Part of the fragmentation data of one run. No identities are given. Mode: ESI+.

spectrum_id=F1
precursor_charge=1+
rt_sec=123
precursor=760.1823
               MZ RelativeIntensity
===================================
           70.065                47
          119.049                63
          147.044               100
          175.039               372
          176.043                30
          181.049               165
          207.065               999
          208.069               118

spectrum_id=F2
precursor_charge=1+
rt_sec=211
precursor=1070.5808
               MZ RelativeIntensity
===================================
          126.022               143
          148.004               999
          159.116                46
          208.064                72
          209.133                99
          227.144                33
          227.179                30
          319.241               114
          337.251               225
          338.256                70
          359.233                32
          395.253               214
          396.258                57
          413.266               315
          414.270                73
          462.268               322
          463.270               101
          480.275               123
          484.248               242
          485.251                34
          500.214               710
          501.217               226
          502.266               173
          518.228               158
          519.227                31
          520.271               194
          521.272                78
          536.237                96
          538.281               807
          539.283               190
          554.246               256
          555.251                76

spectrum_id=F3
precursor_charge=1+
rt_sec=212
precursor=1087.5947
               MZ RelativeIntensity
===================================
          126.022               365
          148.004               525
          159.117                75
          199.148               109
          208.063                99
          209.133               150
          213.164               105
          227.143               193
          227.179                72
          241.195                46
          319.242               253
          320.244                79
          337.253               459
          338.256               167
          355.262               138
          373.274               135
          391.285                78
          395.256               148
          413.265               161
          462.267               999
          463.270               362
          464.268                90
          480.277               233
          481.280                91
          484.248               126
          498.288               118
          500.214               567
          501.216               227
          502.259                93
          518.224               110
          520.269               120
          536.234                80
          538.281               469
          539.283                93
          554.245               315
          555.255               130

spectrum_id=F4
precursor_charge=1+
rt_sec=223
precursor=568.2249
               MZ RelativeIntensity
===================================
          353.249                53
          393.210               285
          394.213                92
          411.221               705
          412.223               200
          429.231               485
          430.235               163
          447.241               461
          448.246               111
          465.253                48
          491.173                76
          509.186               138
          510.189                40
          527.198               999
          528.202               280
          545.209               215
          546.208                68

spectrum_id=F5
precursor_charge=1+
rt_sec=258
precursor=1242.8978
               MZ RelativeIntensity
===================================
          245.153                36
          319.242                37
          337.252                63
          355.263               999
          356.266               181
          373.274               659
          374.277               112
          391.284                44
          426.321               249
          427.325                42

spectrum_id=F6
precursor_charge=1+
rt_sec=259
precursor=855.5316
               MZ RelativeIntensity
===================================
          411.223                33
          429.232                41
          447.249               999
          448.252               232
          465.252               299
          466.256                43

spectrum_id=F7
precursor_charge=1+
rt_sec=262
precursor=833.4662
               MZ RelativeIntensity
===================================
           64.074                54
           70.065                58
           79.006                55
          123.164                66
          245.063               243
          305.845                72
          327.832                64
          359.096               525
          377.104               253
          454.551                71
          541.812                58
          576.819                76
          833.465               999

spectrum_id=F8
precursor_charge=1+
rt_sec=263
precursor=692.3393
               MZ RelativeIntensity
===================================
           95.085                32
          126.022               868
          145.028               248
          159.117                91
          161.132                46
          177.054               999
          178.058                81
          208.063                50
          319.243                37
          337.252               146
          462.267               152
          480.278               107

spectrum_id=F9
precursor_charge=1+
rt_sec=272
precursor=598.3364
               MZ RelativeIntensity
===================================
          146.060               146
          162.055               999
          163.059                82
          190.050               431
          191.053                41
          208.060               778
          209.064                75
          355.264                31

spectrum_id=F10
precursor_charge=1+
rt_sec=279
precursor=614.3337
               MZ RelativeIntensity
===================================
           51.068                52
           53.973                48
           64.883                60
           66.986                60
          106.073                64
          135.117                90
          140.068               365
          153.203                71
          162.055               126
          208.061                88
          213.162                60
          223.846                74
          383.331               297
          401.339               238
          481.300                85
          527.308               113
          545.312               194
          573.305               263
          591.320               999
          592.325               390

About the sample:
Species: Mus musculus
MS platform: Q Exactive
Preparation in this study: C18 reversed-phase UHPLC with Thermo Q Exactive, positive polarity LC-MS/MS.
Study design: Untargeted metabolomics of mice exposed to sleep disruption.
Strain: C57BL/6N
Treatment: sleep disruption (group not specified)
Method: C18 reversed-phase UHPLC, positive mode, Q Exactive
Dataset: ONR MouseStudy
Tags: Sleep disruption
MassIVE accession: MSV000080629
